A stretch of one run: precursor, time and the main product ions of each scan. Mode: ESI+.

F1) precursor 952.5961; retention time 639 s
# ++ 5-25%
886.6089 / 399.0415 / 520.5079 / 916.5347 / 906.6256 / 844.6010 / 264.2594 / 477.3190 / 655.5021 / 282.2717 / 189.0204 / 273.2599 / 909.5981 / 341.0099 / 795.6108 / 381.1902 / 521.5150 / 125.0948 / 297.0028 / 464.2839
# +++ 25-60%
885.6235
# ++++ >60%
884.6119

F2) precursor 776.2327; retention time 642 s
# ++ 5-25%
357.0664 / 341.0178 / 225.0442 / 372.1007 / 445.1234 / 184.0742 / 360.0276 / 373.0932 / 287.0067 / 297.0821 / 446.1249 / 300.0637 / 281.0494 / 285.0100 / 167.0546
# +++ 25-60%
371.1017 / 223.0648 / 356.0682 / 299.0610 / 359.0279 / 429.0862
# ++++ >60%
355.0681

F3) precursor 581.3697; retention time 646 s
# ++ 5-25%
305.1354 / 351.2132 / 193.0829 / 578.6605 / 265.1096 / 221.1198 / 325.1592 / 579.3083 / 280.2599 / 165.0912 / 323.1380 / 135.0800 / 293.1723 / 277.1410 / 223.0946 / 365.1940 / 191.0334 / 252.1647 / 491.3311 / 316.0030 / 319.1508
# ++++ >60%
581.3730

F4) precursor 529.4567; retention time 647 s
# ++ 5-25%
527.4451 / 209.0778 / 125.0241 / 313.1713 / 354.1263 / 341.1483 / 396.2183 / 209.1150 / 279.1222 / 123.1140 / 151.1502 / 163.0728 / 495.2854 / 165.0488 / 137.0552 / 139.1129 / 217.0386 / 325.1451 / 93.0717 / 153.1179 / 191.0612
# ++++ >60%
529.4597

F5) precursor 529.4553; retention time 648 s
# ++ 5-25%
527.4433 / 237.1033 / 180.0739 / 526.2354 / 137.0502 / 262.1135 / 267.1189 / 103.0369 / 187.0369 / 253.0993 / 227.0645 / 276.2568 / 431.4332 / 121.1015 / 351.1731 / 124.0444 / 307.1479 / 384.1311 / 107.0840 / 165.0946 / 113.0600
# ++++ >60%
529.4549

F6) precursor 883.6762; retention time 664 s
# + <5%
433.3585 / 450.3535 / 187.0678 / 341.1565 / 504.5139 / 432.3543 / 381.1523 / 443.2549 / 153.0561 / 210.0842 / 501.2903
# ++ 5-25%
455.3383 / 453.2333 / 419.1608 / 455.2520 / 469.2941 / 205.0450 / 237.1164 / 399.2584
# +++ 25-60%
454.3382 / 187.0361
# ++++ >60%
453.3329

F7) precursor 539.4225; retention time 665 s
# ++ 5-25%
436.4142 / 140.1082 / 282.2755 / 322.3430 / 239.0856 / 193.0859 / 281.2981 / 407.1994 / 409.2151 / 251.0961 / 279.1569 / 390.4102 / 267.1204 / 125.0197 / 363.1794 / 294.1322 / 123.1186 / 251.1601 / 305.1749
# +++ 25-60%
539.4272 / 323.3478
# ++++ >60%
380.3349

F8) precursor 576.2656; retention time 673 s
# ++ 5-25%
323.1455 / 521.2204 / 574.3053 / 479.1849 / 279.1280 / 255.1201 / 189.0123 / 539.2231 / 443.3151 / 573.4730 / 137.0584 / 490.3567 / 458.3041 / 125.0219 / 209.1280 / 217.1608 / 285.1308 / 281.1350
# +++ 25-60%
537.2321 / 536.2366 / 519.2028
# ++++ >60%
535.2393

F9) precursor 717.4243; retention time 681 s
# + <5%
253.1053 / 317.1305 / 395.2349 / 363.1785 / 193.1557 / 293.1302 / 313.1575 / 252.2344 / 378.9393 / 337.2345 / 382.1964 / 262.9383 / 269.1448 / 303.0813 / 300.1516
# ++ 5-25%
498.2808 / 441.2161 / 499.2816 / 311.1123 / 197.0779
# +++ 25-60%
717.4243
# ++++ >60%
497.2787

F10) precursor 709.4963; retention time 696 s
# ++ 5-25%
184.0716 / 291.1158 / 251.1180 / 707.5148 / 641.4550 / 707.4160 / 315.1212 / 177.1269 / 295.1495 / 181.0780 / 223.0947 / 259.0515 / 319.1317 / 577.4333 / 394.2368 / 425.1756 / 411.1610 / 283.0952 / 293.1313 / 403.1751
# +++ 25-60%
642.5118
# ++++ >60%
641.5050

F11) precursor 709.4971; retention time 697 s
# ++ 5-25%
642.5183 / 381.1855 / 251.1339 / 369.1864 / 209.0790 / 643.5150 / 221.1080 / 223.0932 / 181.0786 / 351.1763 / 337.1621 / 123.0418 / 321.1616 / 195.0977 / 709.4868 / 359.0992 / 186.0756 / 343.2965 / 377.2794 / 278.0977 / 365.2483
# ++++ >60%
641.5068

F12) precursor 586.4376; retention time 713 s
# + <5%
239.1315 / 179.1766 / 419.2462 / 193.0797 / 111.0834 / 209.0787 / 345.1967 / 264.2400 / 137.0980 / 153.0528 / 476.3594 / 95.0863
# ++ 5-25%
531.3762 / 362.1927 / 476.3220 / 123.0410 / 586.4382 / 307.1298
# +++ 25-60%
418.2523 / 530.3697 / 475.3118
# ++++ >60%
474.3113

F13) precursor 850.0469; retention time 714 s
# + <5%
847.5995 / 147.1119 / 237.1077 / 444.3629 / 809.9922 / 561.4800 / 792.5598 / 236.1597
# ++ 5-25%
809.0200 / 184.0790 / 395.2349 / 847.7118 / 808.1602 / 237.0738 / 323.3014 / 179.1081 / 123.0395 / 185.1348 / 306.1655 / 745.5842 / 769.6486
# ++++ >60%
808.0076

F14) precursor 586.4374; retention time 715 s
# + <5%
125.0220 / 239.1218 / 420.2607 / 181.0772 / 132.1042 / 283.1090 / 395.1999 / 363.1842 / 474.4619 / 280.1636 / 418.3696 / 183.0618 / 261.1084
# ++ 5-25%
531.3857 / 586.4437 / 362.1920 / 419.2472 / 476.3202
# +++ 25-60%
530.3727 / 418.2493 / 475.3153
# ++++ >60%
474.3107

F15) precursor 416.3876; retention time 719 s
# + <5%
123.0811 / 149.0248 / 131.0113 / 165.0883 / 134.1011 / 123.0403 / 245.0737 / 202.1113 / 243.0445 / 251.0862 / 380.3160 / 207.1358 / 108.0881 / 333.2879 / 232.1686
# ++ 5-25%
150.0891 / 151.0983 / 197.0847 / 121.0988 / 255.1287 / 121.0639
# ++++ >60%
416.3905

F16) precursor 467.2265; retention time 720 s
# ++ 5-25%
267.1203 / 221.1130 / 137.0560 / 121.0608 / 335.1788 / 465.3476 / 235.0919 / 251.1249 / 277.1381 / 165.0527 / 195.0977 / 465.2400 / 239.1250 / 293.1691 / 253.1030
# +++ 25-60%
223.0952 / 193.0824 / 181.0832 / 209.0755 / 237.1104 / 163.0705
# ++++ >60%
123.0413

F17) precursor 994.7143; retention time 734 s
# + <5%
991.6758 / 426.1758 / 125.0685 / 655.4899 / 689.3807 / 255.1152 / 123.0425 / 613.2946 / 315.9682 / 685.0345 / 419.0247 / 184.0740 / 601.3430 / 750.5685 / 137.0566 / 211.0976 / 371.0916 / 423.1961
# ++ 5-25%
725.5659 / 113.0657 / 991.7254
# ++++ >60%
994.7130

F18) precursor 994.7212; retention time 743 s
# + <5%
992.6976 / 426.9230 / 663.4457 / 253.1234 / 218.9972 / 990.6849 / 282.1209 / 584.1716 / 991.7063 / 443.1379 / 335.1811 / 686.1035 / 427.0576 / 487.2355 / 599.2407 / 639.1496 / 310.1385 / 519.3843 / 563.2371 / 186.9948 / 638.5435
# ++++ >60%
994.7225

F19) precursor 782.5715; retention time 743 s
# + <5%
383.1882 / 618.4029 / 181.0795 / 419.2346 / 137.0565 / 780.5178 / 83.0111 / 103.0137 / 278.0853 / 423.1786 / 460.7919 / 304.1141
# ++ 5-25%
782.5700 / 725.5413 / 185.0804 / 379.1718 / 123.0413 / 666.4971 / 179.1113 / 467.2199 / 438.2241
# ++++ >60%
184.0731

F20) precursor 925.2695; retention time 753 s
# ++ 5-25%
356.0734 / 299.0609 / 357.0636 / 445.1224 / 359.0291 / 373.1087 / 446.1200 / 223.0634 / 281.0519 / 358.0613 / 503.1051 / 447.1105 / 430.0909 / 285.0056 / 341.0221 / 301.0595
# +++ 25-60%
371.1016 / 429.0904 / 923.0076 / 372.1043
# ++++ >60%
922.0122 / 355.0675

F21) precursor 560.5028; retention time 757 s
# + <5%
543.3605 / 219.0567 / 376.2458 / 503.4144 / 177.0881 / 123.0428 / 215.1203 / 327.1358 / 277.1389
# ++ 5-25%
179.0711 / 139.0747 / 210.1247 / 151.0809 / 165.0909 / 152.0807 / 107.0486 / 111.0584 / 385.2431 / 321.1657 / 521.2963 / 335.1502
# ++++ >60%
560.4988

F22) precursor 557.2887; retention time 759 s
# +++ 25-60%
225.0488 / 127.1494 / 239.1242 / 123.1200 / 181.0848 / 237.1820 / 295.0891 / 295.1154 / 253.1428 / 297.1417 / 197.0895 / 106.0853 / 135.0810 / 383.2008 / 487.3679 / 267.1215 / 309.1577 / 299.1910
# ++++ >60%
313.1592 / 223.0925 / 123.0374 / 195.0992

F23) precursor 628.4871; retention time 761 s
# + <5%
95.0820 / 136.0746 / 138.0681 / 157.0774 / 571.3709 / 212.1058 / 313.0945 / 385.1707 / 198.0781 / 197.0748 / 352.1277
# ++ 5-25%
123.0459 / 181.0868 / 339.1358 / 121.0610 / 562.5006 / 307.1527 / 267.1191 / 255.1037 / 274.2715
# +++ 25-60%
561.4971
# ++++ >60%
560.5010

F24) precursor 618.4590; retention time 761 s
# ++ 5-25%
615.5687 / 255.1183 / 615.4438 / 277.1443 / 125.0925 / 137.0623 / 195.0976 / 616.9450 / 253.1434 / 333.2361 / 279.1550 / 316.1133 / 305.1461 / 448.3492 / 557.3690 / 225.1151 / 487.4350 / 168.1119 / 249.1139 / 269.1474
# +++ 25-60%
561.5052
# ++++ >60%
560.5002

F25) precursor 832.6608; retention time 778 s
# ++ 5-25%
268.0886 / 451.2626 / 443.2332 / 283.1560 / 663.3080 / 497.2427 / 167.0706 / 255.1145 / 297.1331 / 369.1869 / 425.2201 / 500.2457 / 399.1711 / 213.0142 / 351.2208 / 350.1684 / 458.7847 / 725.4890 / 433.2088 / 280.8339
# +++ 25-60%
184.0726
# ++++ >60%
832.6548

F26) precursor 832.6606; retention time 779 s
# + <5%
269.1355 / 639.4963 / 181.0823 / 209.0883 / 604.5648 / 194.0868 / 561.3991 / 211.1028 / 213.0129 / 253.1310 / 459.2193 / 489.3276 / 572.3012 / 395.2130 / 435.2325 / 647.4980 / 209.1525 / 366.2694
# ++ 5-25%
184.0690 / 255.1142 / 407.2043
# ++++ >60%
832.6614

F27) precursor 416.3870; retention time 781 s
# ++ 5-25%
150.0905 / 107.0866 / 123.0802 / 101.0594 / 159.0895 / 251.0884 / 111.0819 / 136.0836 / 345.1289 / 356.2922 / 164.1027 / 120.0900 / 131.0790 / 147.1163 / 205.1337 / 139.0750 / 105.0662 / 91.0484 / 122.0925 / 207.1077 / 110.0690
# ++++ >60%
416.3885

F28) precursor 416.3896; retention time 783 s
# ++ 5-25%
225.1108 / 205.0845 / 261.0364 / 178.1215 / 185.0775 / 109.0899 / 181.0835 / 123.0796 / 138.0666 / 183.0024 / 153.0899 / 317.1243 / 331.2003 / 167.0343 / 125.0643 / 151.0995 / 122.0931 / 193.0919 / 192.1238 / 357.2309
# +++ 25-60%
150.0912
# ++++ >60%
416.3889

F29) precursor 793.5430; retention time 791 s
# ++ 5-25%
134.1167 / 130.0959 / 607.5472 / 606.5620 / 655.4995 / 727.5738 / 753.4818 / 167.9777 / 137.0619 / 790.5405 / 651.5634 / 652.5364 / 462.8808 / 654.5579
# +++ 25-60%
184.0728 / 666.4858 / 726.5550 / 605.5543 / 543.4934 / 542.4878 / 667.4868
# ++++ >60%
725.5526

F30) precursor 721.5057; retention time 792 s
# + <5%
542.6091 / 333.2077 / 551.3248 / 184.0764 / 543.4916 / 520.5098 / 666.6552 / 425.2110 / 563.0845 / 401.2083 / 337.2662 / 400.9659 / 685.4393 / 169.0242 / 584.5191 / 261.2290
# ++ 5-25%
146.9827 / 502.4963 / 607.3916 / 359.2605
# ++++ >60%
542.4863 / 666.4837

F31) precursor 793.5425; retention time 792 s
# ++ 5-25%
605.5475 / 606.5720 / 651.5624 / 727.5509 / 339.2805 / 132.1017 / 265.2468 / 129.0995 / 125.0033 / 650.5219 / 668.4969 / 775.4760 / 146.9852 / 490.5280
# +++ 25-60%
184.0727 / 130.0977 / 726.5562 / 667.4843 / 542.4898 / 543.4897
# ++++ >60%
725.5585 / 666.4860

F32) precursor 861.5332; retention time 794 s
# ++ 5-25%
542.4919 / 226.9519 / 521.5150 / 520.5103 / 546.2521 / 282.2771 / 668.4766 / 792.4880 / 543.5046 / 107.0876 / 265.2678 / 844.6013 / 727.5653 / 252.2672 / 194.0831 / 167.1827
# +++ 25-60%
184.0721 / 666.4822 / 726.5591 / 667.4855 / 264.2680
# ++++ >60%
725.5530

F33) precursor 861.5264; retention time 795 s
# ++ 5-25%
726.5567 / 666.4845 / 502.4961 / 844.6177 / 490.4955 / 265.2693 / 185.0746 / 667.4843 / 282.2754 / 522.5049 / 726.6443 / 470.3059 / 226.9580 / 91.0557 / 201.0737 / 466.7969 / 858.6075
# +++ 25-60%
264.2676 / 520.5045 / 725.5528 / 521.5106
# ++++ >60%
184.0703

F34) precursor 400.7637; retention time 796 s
# + <5%
294.1513 / 185.0735 / 205.0541 / 259.9976 / 109.1008 / 328.1891 / 370.7352 / 240.0103 / 272.9940 / 121.1009 / 181.0495 / 380.2533 / 86.0964
# ++ 5-25%
256.0021 / 264.2684 / 258.0036 / 370.2458 / 293.1537 / 274.0143 / 388.2559 / 124.9970
# ++++ >60%
184.0724

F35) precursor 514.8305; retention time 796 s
# ++ 5-25%
291.0002 / 450.3006 / 265.2748 / 379.0435 / 145.0503 / 381.0272 / 448.3026 / 338.7058 / 204.9410 / 425.1124 / 146.0545 / 215.9807 / 97.0669 / 170.9731 / 172.9511 / 212.1091 / 237.1145 / 433.6993 / 319.0187 / 464.3071 / 451.3109
# ++++ >60%
264.2668

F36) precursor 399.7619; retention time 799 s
# + <5%
371.2510 / 214.9396 / 258.0055 / 378.7487 / 104.1055 / 328.1930 / 135.1122 / 124.9986 / 294.1563
# ++ 5-25%
264.2669 / 370.2450 / 274.0119 / 293.1512 / 388.2560 / 237.9925 / 185.0757 / 370.7430 / 379.2507 / 257.0061 / 379.7575
# +++ 25-60%
256.0029
# ++++ >60%
184.0726

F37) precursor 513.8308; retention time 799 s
# ++ 5-25%
198.9666 / 379.7522 / 234.9851 / 381.0255 / 301.0085 / 465.3253 / 218.9887 / 379.0244 / 192.9831 / 216.9841 / 339.0266 / 282.2646 / 363.3667 / 425.8332 / 398.6963 / 98.9852 / 504.5099 / 450.3157 / 439.2881
# +++ 25-60%
265.2738 / 464.3115
# ++++ >60%
264.2678

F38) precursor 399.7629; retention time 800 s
# + <5%
388.7609 / 273.0133 / 374.2112 / 361.2448 / 107.0862 / 388.2528 / 262.2479 / 300.1638 / 293.1497 / 93.0714
# ++ 5-25%
274.0114 / 264.2665 / 379.2485 / 370.2419 / 237.9900 / 379.7505 / 214.9399 / 370.7444 / 185.0732 / 124.9982
# +++ 25-60%
256.0035
# ++++ >60%
184.0725

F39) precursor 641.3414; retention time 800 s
# ++ 5-25%
421.0638 / 186.0774 / 502.4938 / 422.0577 / 367.1435 / 276.0142 / 632.3336 / 521.5088 / 381.0302 / 278.9972 / 215.9923 / 418.0667 / 169.0697 / 265.2716
# +++ 25-60%
264.2675 / 168.0644 / 138.0551 / 520.5060 / 204.0875 / 379.0354
# ++++ >60%
420.0562 / 366.1377

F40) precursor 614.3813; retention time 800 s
# ++ 5-25%
521.5117 / 186.0757 / 282.2809 / 252.2628 / 126.0572 / 144.0644 / 367.1363 / 504.5068 / 503.5027 / 491.4938 / 283.2814 / 247.2419 / 139.0580 / 544.4958
# +++ 25-60%
502.4939 / 366.1356 / 265.2654
# ++++ >60%
138.0546 / 264.2665 / 204.0867 / 520.5101 / 168.0647

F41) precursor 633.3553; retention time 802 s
# ++ 5-25%
366.1342 / 542.2993 / 279.0362 / 168.0643 / 204.0908 / 138.0565 / 321.0416 / 561.3311 / 264.2717 / 102.0522 / 480.3076 / 552.3234 / 543.3274 / 535.7748 / 625.7402 / 517.8918 / 130.0787 / 509.6559 / 566.6865 / 404.0938 / 520.5032
# ++++ >60%
633.3568

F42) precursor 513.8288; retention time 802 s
# ++ 5-25%
289.0014 / 282.2814 / 371.7702 / 380.0625 / 465.3253 / 319.0091 / 421.2314 / 398.7577 / 398.3190 / 412.8318 / 234.9584 / 341.1232 / 343.2629 / 255.9938 / 314.0035 / 246.1381 / 125.0954 / 307.1491
# +++ 25-60%
265.2741 / 464.3170 / 379.0366
# ++++ >60%
264.2655

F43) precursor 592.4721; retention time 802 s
# ++ 5-25%
86.1008 / 124.9973 / 203.0306 / 227.0156 / 133.9716 / 385.4587 / 341.8938 / 218.9042 / 190.0949 / 380.2650 / 352.0780 / 304.0359 / 105.1181 / 256.0352 / 282.8832 / 353.9857 / 104.0499 / 181.1546 / 406.2141
# +++ 25-60%
592.4752 / 184.0743
# ++++ >60%
104.1054

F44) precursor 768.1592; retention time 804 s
# ++ 5-25%
626.5131 / 216.1412 / 720.7444 / 666.6997 / 763.9119 / 605.5665 / 463.7227 / 173.1259 / 188.1438 / 181.0959 / 749.0496 / 184.0720 / 765.5619 / 375.1350 / 687.2648 / 217.1517 / 453.2295 / 662.8339 / 755.0497
# +++ 25-60%
215.1377
# ++++ >60%
187.1440 / 768.1606

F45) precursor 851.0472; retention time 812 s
# ++ 5-25%
809.0211 / 703.7957 / 737.0269 / 848.8796 / 713.1334 / 803.5973 / 838.4098 / 587.0461 / 204.0844 / 678.3851 / 851.0513 / 834.1850 / 750.3038 / 367.9987 / 663.8110 / 705.9091 / 213.1552 / 306.1151 / 522.4222 / 708.2379 / 336.6581
# ++++ >60%
807.9986

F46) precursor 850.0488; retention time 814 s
# + <5%
637.1750 / 505.2404 / 252.1075 / 600.9932 / 184.0710 / 672.9833 / 480.7914 / 744.3995 / 138.0679
# ++ 5-25%
809.0045 / 185.1627 / 850.0505 / 87.1007 / 129.0733 / 195.0881 / 110.0700 / 788.4326 / 777.1296 / 792.3983 / 810.0012 / 478.2608
# ++++ >60%
807.9993

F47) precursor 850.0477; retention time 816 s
# + <5%
825.9619 / 243.1371 / 247.1492 / 333.1711 / 532.3054 / 784.8646 / 539.2693 / 753.6265 / 87.0983 / 227.1802 / 810.0229 / 219.1478 / 728.0933 / 580.2523 / 705.5088
# ++ 5-25%
809.0179 / 110.0723 / 186.1219 / 198.0752 / 731.3956 / 215.1062
# ++++ >60%
807.9970

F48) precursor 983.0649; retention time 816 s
# ++ 5-25%
790.6393 / 747.9243 / 884.2434 / 780.9402 / 943.9832 / 887.7650 / 430.1180 / 459.1523 / 231.1580 / 814.7465 / 784.2242 / 667.0201 / 814.8368 / 848.8500 / 798.3500 / 399.0463 / 731.7314 / 725.3817 / 813.0593 / 920.2566
# +++ 25-60%
923.0128
# ++++ >60%
922.0134

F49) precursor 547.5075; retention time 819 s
# ++ 5-25%
202.9643 / 339.8483 / 131.9737 / 379.9955 / 166.9394 / 480.9948 / 537.0001 / 444.2183
# +++ 25-60%
517.9915 / 509.4766 / 508.9782 / 134.9715 / 341.9540 / 433.4015 / 309.1204 / 372.0674 / 440.8663 / 400.3828
# ++++ >60%
115.9582 / 133.9709 / 525.9988 / 526.9919

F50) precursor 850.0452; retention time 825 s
# + <5%
720.7206 / 631.4973 / 373.2955 / 570.7822 / 226.1129 / 810.0137 / 616.3879 / 774.8647 / 630.3737 / 781.5986 / 203.9580 / 507.1219 / 743.9064 / 781.4135 / 239.0096 / 295.1036 / 808.8932 / 710.3700 / 578.8167
# ++ 5-25%
809.0042 / 850.0571
# ++++ >60%
807.9944

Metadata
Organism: Homo sapiens
MS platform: maXis
Study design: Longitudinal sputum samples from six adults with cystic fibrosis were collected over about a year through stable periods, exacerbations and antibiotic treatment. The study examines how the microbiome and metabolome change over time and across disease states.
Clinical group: cystic fibrosis
Extract: ethyl acetate and methanol
Method: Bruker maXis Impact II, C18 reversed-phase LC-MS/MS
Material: sputum
Project: Longitudinal CF Sputum Samples
Keywords: Cystic Fibrosis
